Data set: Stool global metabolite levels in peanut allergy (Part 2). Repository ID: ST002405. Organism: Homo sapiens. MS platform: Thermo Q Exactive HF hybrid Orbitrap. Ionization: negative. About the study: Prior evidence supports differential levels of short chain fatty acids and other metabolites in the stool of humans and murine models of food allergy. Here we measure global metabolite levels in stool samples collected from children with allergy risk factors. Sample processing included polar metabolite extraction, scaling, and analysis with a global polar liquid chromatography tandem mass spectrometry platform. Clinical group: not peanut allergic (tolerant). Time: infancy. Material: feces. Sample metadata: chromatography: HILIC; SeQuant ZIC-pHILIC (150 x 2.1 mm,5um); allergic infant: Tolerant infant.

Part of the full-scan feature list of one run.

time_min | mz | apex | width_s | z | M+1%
0.05 | 174.985 | 2.5e5 | 8 | - | -
0.10 | 112.962 | 6.7e4 | 15 | - | -
0.10 | 68.013 | 6.6e4 | 7 | - | -
0.10 | 113.006 | 5.7e4 | 8 | - | -
0.10 | 136.051 | 4.2e4 | 6 | - | -
0.12 | 116.928 | 2.4e5 | 5 | - | -
0.12 | 210.088 | 2.3e5 | 7 | - | -
0.12 | 145.050 | 2.3e5 | 7 | - | -
0.12 | 164.071 | 2.3e5 | 7 | - | -
0.12 | 108.045 | 2.2e5 | 5 | - | -
0.12 | 146.024 | 2.0e5 | 9 | 1 | 12
0.12 | 96.969 | 2.0e5 | 14 | - | -
0.12 | 150.055 | 2.0e5 | 5 | 1 | 18
0.12 | 151.039 | 1.9e5 | 7 | - | -
0.12 | 128.071 | 1.9e5 | 9 | - | -
0.12 | 171.113 | 1.8e5 | 7 | - | -
0.12 | 80.964 | 1.8e5 | 4 | - | -
0.12 | 122.024 | 1.7e5 | 9 | - | -
0.12 | 128.035 | 1.7e5 | 11 | - | -
0.12 | 149.060 | 1.7e5 | 9 | - | -
0.12 | 94.029 | 1.7e5 | 5 | - | -
0.12 | 179.055 | 1.6e5 | 5 | - | -
0.12 | 279.233 | 1.5e5 | 7 | - | -
0.12 | 112.040 | 1.4e5 | 9 | - | -
0.12 | 143.034 | 1.4e5 | 5 | - | -
0.12 | 142.050 | 1.3e5 | 7 | - | -
0.12 | 112.051 | 1.3e5 | 12 | - | -
0.12 | 138.055 | 1.3e5 | 7 | - | -
0.12 | 227.201 | 1.2e5 | 9 | - | -
0.12 | 136.040 | 1.2e5 | 6 | - | -
0.12 | 154.051 | 1.1e5 | 8 | - | -
0.12 | 110.024 | 1.1e5 | 5 | - | -
0.12 | 97.029 | 1.1e5 | 7 | - | -
0.12 | 165.066 | 1.1e5 | 10 | - | -
0.12 | 224.104 | 1.1e5 | 5 | - | -
0.12 | 83.013 | 1.0e5 | 7 | - | -
0.12 | 233.154 | 1.0e5 | 18 | - | -
0.12 | 126.055 | 9.8e4 | 11 | - | -
0.12 | 136.076 | 9.8e4 | 7 | - | -
0.12 | 86.024 | 9.5e4 | 16 | - | -
0.12 | 144.066 | 8.7e4 | 5 | - | -
0.12 | 139.051 | 8.5e4 | 7 | - | -
0.12 | 137.035 | 8.3e4 | 11 | - | -
0.12 | 137.034 | 8.3e4 | 8 | - | -
0.12 | 125.024 | 8.3e4 | 5 | - | -
0.12 | 122.032 | 7.9e4 | 9 | - | -
0.12 | 123.056 | 7.8e4 | 5 | - | -
0.12 | 159.066 | 7.7e4 | 5 | - | -
0.12 | 151.051 | 7.6e4 | 9 | - | -
0.12 | 299.259 | 7.5e4 | 5 | - | -
0.12 | 165.055 | 7.2e4 | 9 | - | -
0.12 | 142.087 | 7.1e4 | 7 | - | -
0.12 | 99.044 | 7.0e4 | 9 | - | -
0.12 | 96.008 | 7.0e4 | 7 | - | -
0.12 | 205.035 | 6.7e4 | 10 | - | -
0.12 | 185.129 | 6.6e4 | 7 | - | -
0.12 | 95.024 | 6.3e4 | 11 | - | -
0.12 | 148.043 | 6.2e4 | 9 | - | -
0.12 | 104.999 | 6.1e4 | 5 | - | -
0.12 | 297.243 | 6.1e4 | 7 | - | -
0.12 | 127.051 | 6.0e4 | 11 | - | -
0.12 | 98.966 | 5.7e4 | 6 | - | -
0.12 | 241.217 | 5.6e4 | 9 | - | -
0.12 | 138.019 | 5.6e4 | 5 | - | -
0.12 | 184.061 | 5.5e4 | 7 | - | -
0.12 | 141.066 | 5.5e4 | 15 | - | -
0.12 | 167.082 | 5.0e4 | 7 | - | -
0.12 | 140.071 | 5.0e4 | 5 | - | -
0.12 | 141.019 | 5.0e4 | 9 | - | -
0.12 | 164.034 | 5.0e4 | 10 | - | -
0.12 | 134.047 | 4.9e4 | 9 | - | -
0.12 | 141.055 | 4.9e4 | 5 | - | -
0.12 | 124.001 | 4.8e4 | 5 | - | -
0.12 | 181.097 | 4.6e4 | 9 | - | -
0.12 | 113.034 | 4.6e4 | 7 | - | -
0.12 | 97.040 | 4.6e4 | 8 | - | -
0.12 | 152.082 | 4.5e4 | 7 | - | -
0.12 | 181.050 | 4.5e4 | 5 | - | -
0.12 | 213.185 | 4.5e4 | 7 | - | -
0.12 | 152.071 | 4.4e4 | 7 | - | -
0.12 | 159.102 | 4.4e4 | 9 | - | -
0.12 | 183.077 | 4.3e4 | 11 | - | -
0.12 | 169.086 | 4.2e4 | 12 | - | -
0.12 | 199.097 | 4.2e4 | 5 | - | -
0.12 | 201.112 | 4.1e4 | 9 | - | -
0.12 | 150.001 | 4.0e4 | 13 | - | -
0.12 | 182.045 | 3.8e4 | 5 | - | -
0.12 | 121.040 | 3.8e4 | 9 | - | -
0.12 | 179.082 | 3.7e4 | 9 | - | -
0.14 | 129.091 | 1.4e5 | 16 | - | -
0.14 | 74.024 | 1.3e5 | 11 | - | -
0.14 | 71.013 | 1.2e5 | 13 | - | -
0.14 | 199.076 | 1.1e5 | 6 | - | -
0.14 | 80.011 | 6.9e4 | 9 | - | -
0.14 | 239.059 | 5.7e4 | 15 | - | -
0.14 | 156.066 | 5.4e4 | 8 | - | -
0.14 | 183.113 | 5.1e4 | 8 | - | -
0.14 | 137.104 | 5.1e4 | 7 | - | -
0.14 | 85.999 | 4.9e4 | 8 | - | -
0.14 | 95.024 | 4.9e4 | 13 | - | -
